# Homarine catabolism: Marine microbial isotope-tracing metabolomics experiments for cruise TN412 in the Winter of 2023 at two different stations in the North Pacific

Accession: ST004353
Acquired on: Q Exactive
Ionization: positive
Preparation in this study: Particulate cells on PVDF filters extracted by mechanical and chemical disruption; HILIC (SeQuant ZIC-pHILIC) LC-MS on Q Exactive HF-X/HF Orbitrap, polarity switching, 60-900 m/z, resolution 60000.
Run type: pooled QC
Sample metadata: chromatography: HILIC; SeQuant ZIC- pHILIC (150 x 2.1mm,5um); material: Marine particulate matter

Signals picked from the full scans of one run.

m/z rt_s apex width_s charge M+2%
224.114 469 8.1e4 6 - -
180.113 469 7.9e4 8 - -
177.077 469 7.7e4 8 - -
166.109 469 7.7e4 4 - -
219.099 469 7.6e4 5 - -
85.040 469 7.6e4 8 - -
183.088 469 7.5e4 7 - -
261.146 469 7.3e4 6 - -
223.119 469 7.3e4 6 - -
246.135 469 7.3e4 5 - -
249.146 469 7.2e4 4 - -
219.135 469 7.0e4 4 - -
226.130 469 7.0e4 4 - -
250.130 469 6.9e4 7 - -
99.092 469 6.9e4 8 - -
143.082 469 6.6e4 7 - -
215.104 469 6.5e4 7 - -
120.056 469 6.5e4 9 - -
172.108 469 6.5e4 10 - -
230.104 469 6.4e4 4 - -
174.078 469 6.3e4 6 - -
191.104 469 6.1e4 7 - -
210.135 469 6.1e4 6 - -
286.141 469 6.0e4 7 - -
245.115 469 6.0e4 7 - -
155.082 469 5.8e4 9 - -
111.080 469 5.8e4 5 - -
219.124 469 5.7e4 7 - -
204.088 469 5.4e4 4 - -
127.050 469 5.4e4 6 - -
168.088 469 5.3e4 5 - -
273.146 469 5.3e4 7 - -
258.146 469 5.3e4 8 - -
156.113 469 4.8e4 5 - -
119.083 470 9.4e4 4 - -
189.124 471 1.9e5 15 - -
174.113 471 5.9e4 18 - -
73.066 472 4.8e4 9 - -
130.050 473 7.9e4 15 - -
318.900 474 6.0e4 21 - -
96.958 474 5.4e4 15 - -
129.077 474 5.3e4 7 - -
179.005 475 4.0e5 15 - -
292.908 476 1.1e5 29 - -
118.420 476 7.2e4 6 - -
358.880 477 7.9e4 12 - -
204.044 477 5.9e4 22 - -
103.087 478 3.0e5 5 - -
96.081 478 9.7e4 78 - -
94.546 478 8.1e4 19 - -
173.042 480 7.1e4 8 - -
118.154 481 3.4e5 6 - -
166.098 481 2.1e5 7 - -
165.114 481 2.0e5 7 - -
217.120 481 1.6e5 8 - -
118.018 481 1.6e5 5 - -
118.420 481 1.4e5 4 - -
219.099 481 7.3e4 8 - -
123.067 482 3.4e5 7 - -
149.082 482 3.0e5 9 - -
125.038 482 3.0e5 44 - -
167.093 482 3.0e5 7 - -
86.097 482 2.9e5 15 - -
164.093 482 2.7e5 8 - -
235.165 482 2.6e5 9 - -
175.098 482 2.6e5 4 - -
220.119 482 2.5e5 5 - -
194.104 482 2.4e5 7 - -
99.067 482 2.3e5 10 - -
138.066 482 2.3e5 8 - -
152.082 482 2.2e5 9 - -
181.108 482 2.2e5 7 - -
202.109 482 2.0e5 8 - -
176.093 482 1.7e5 6 - -
108.056 482 1.7e5 10 - -
150.103 482 1.4e5 5 - -
177.114 482 1.4e5 5 - -
114.067 482 1.3e5 13 - -
117.991 482 1.3e5 14 - -
164.082 482 1.2e5 6 - -
188.093 482 1.1e5 7 - -
146.980 482 1.1e5 45 - -
118.053 482 1.1e5 8 - -
233.114 482 8.8e4 7 - -
235.130 482 7.5e4 6 - -
227.125 482 7.4e4 11 - -
98.061 482 7.3e4 6 - -
96.045 483 7.1e4 10 - -
123.097 484 3.9e5 14 - -
117.754 484 3.3e5 7 - -
118.421 484 3.1e5 5 - -
82.538 484 1.2e5 17 - -
80.050 484 1.1e5 136 - -
96.056 484 9.9e4 10 - -
95.050 484 7.5e4 11 - -
154.098 485 4.3e5 4 - -
141.066 485 4.2e5 13 - -
113.071 485 3.7e5 9 - -
84.056 485 3.6e5 10 - -
117.066 485 3.1e5 5 - -
126.066 485 3.0e5 11 - -
169.108 485 2.8e5 5 - -
128.082 485 2.7e5 9 - -
193.109 485 2.6e5 8 - -
130.098 485 2.5e5 7 - -
116.082 485 2.4e5 5 - -
178.109 485 2.3e5 8 - -
87.092 485 2.2e5 8 - -
89.072 485 2.1e5 11 - -
115.087 485 2.1e5 4 - -
161.082 485 2.0e5 7 - -
100.051 485 1.9e5 9 - -
165.077 485 1.5e5 10 - -
168.077 485 1.5e5 6 - -
195.124 485 1.5e5 8 - -
139.087 485 1.4e5 6 - -
109.076 485 1.3e5 12 - -
196.119 485 1.2e5 6 - -
144.077 485 1.1e5 10 - -
161.092 485 8.8e4 29 - -
111.067 485 8.7e4 7 - -
99.092 485 8.3e4 9 - -
205.120 485 7.6e4 6 - -
84.045 485 7.1e4 15 - -
96.958 485 5.7e4 14 - -
96.089 485 2.8e5 85 - -
118.120 485 1.0e5 14 - -
102.055 486 1.0e5 11 - -
235.081 486 1.0e5 47 - -
123.103 486 9.9e4 9 - -
122.094 486 7.7e4 8 - -
69.045 486 7.1e4 7 - -
290.269 486 5.7e4 6 - -
121.090 487 7.8e4 15 - -
242.150 488 1.5e5 11 - -
113.109 488 1.4e5 8 - -
130.087 488 7.0e4 15 - -
195.996 488 5.1e4 10 - -
155.054 489 1.9e5 10 - -
183.077 489 1.6e5 14 - -
150.058 490 3.9e5 14 - -
268.104 490 1.0e5 15 - -
250.051 490 8.9e4 30 - -
236.073 490 7.6e4 36 - -
139.050 490 5.6e4 16 - -
127.073 491 1.1e5 50 - -
445.165 491 5.9e4 10 - -
170.970 492 3.8e5 21 - -
130.050 492 2.1e5 16 - -
141.001 492 1.6e5 34 - -
133.032 492 1.1e5 18 - -
290.086 492 8.5e4 11 - -
316.927 492 6.5e4 20 - -
198.088 493 9.3e4 15 - -
192.952 493 7.6e4 22 - -
88.113 493 6.3e4 152 - -
318.951 493 5.4e4 18 - -
199.058 494 6.6e4 17 - -
231.029 494 5.9e4 11 - -
152.057 495 2.1e5 14 - -
186.039 496 2.2e5 14 - -
269.035 496 1.0e5 40 - -
193.095 496 5.7e4 29 - -
67.055 496 5.5e4 8 - -
164.057 497 2.6e5 16 - -
354.051 497 1.4e5 78 - -
115.123 497 7.3e4 39 - -
173.129 498 1.7e5 24 - -
276.934 498 6.2e4 22 - -
194.085 499 2.7e5 160 - -
149.024 499 2.4e5 503 - -
125.108 499 8.7e4 26 - -
113.000 499 7.8e4 9 - -
123.021 499 5.3e4 10 - -
100.113 500 8.6e4 63 - -
138.043 500 5.5e4 15 - -
99.067 501 2.3e5 5 - -
117.066 501 2.3e5 8 - -
138.066 501 2.0e5 7 - -
155.093 501 1.9e5 7 - -
165.114 501 1.8e5 7 - -
169.109 501 1.7e5 7 - -
114.067 501 1.4e5 8 - -
165.077 501 1.4e5 7 - -
116.082 501 1.4e5 7 - -
150.103 501 1.1e5 7 - -
115.087 501 1.0e5 8 - -
209.104 501 9.6e4 5 - -
197.104 501 9.0e4 8 - -
139.087 501 8.7e4 8 - -
222.134 501 8.3e4 11 - -
177.114 501 7.9e4 8 - -
124.051 501 7.4e4 9 - -
129.066 501 7.3e4 8 - -
218.104 501 7.3e4 8 - -
99.092 501 6.8e4 8 - -
187.098 501 6.2e4 10 - -
216.124 501 6.0e4 8 - -
177.077 501 6.0e4 8 - -
168.077 501 5.3e4 8 - -
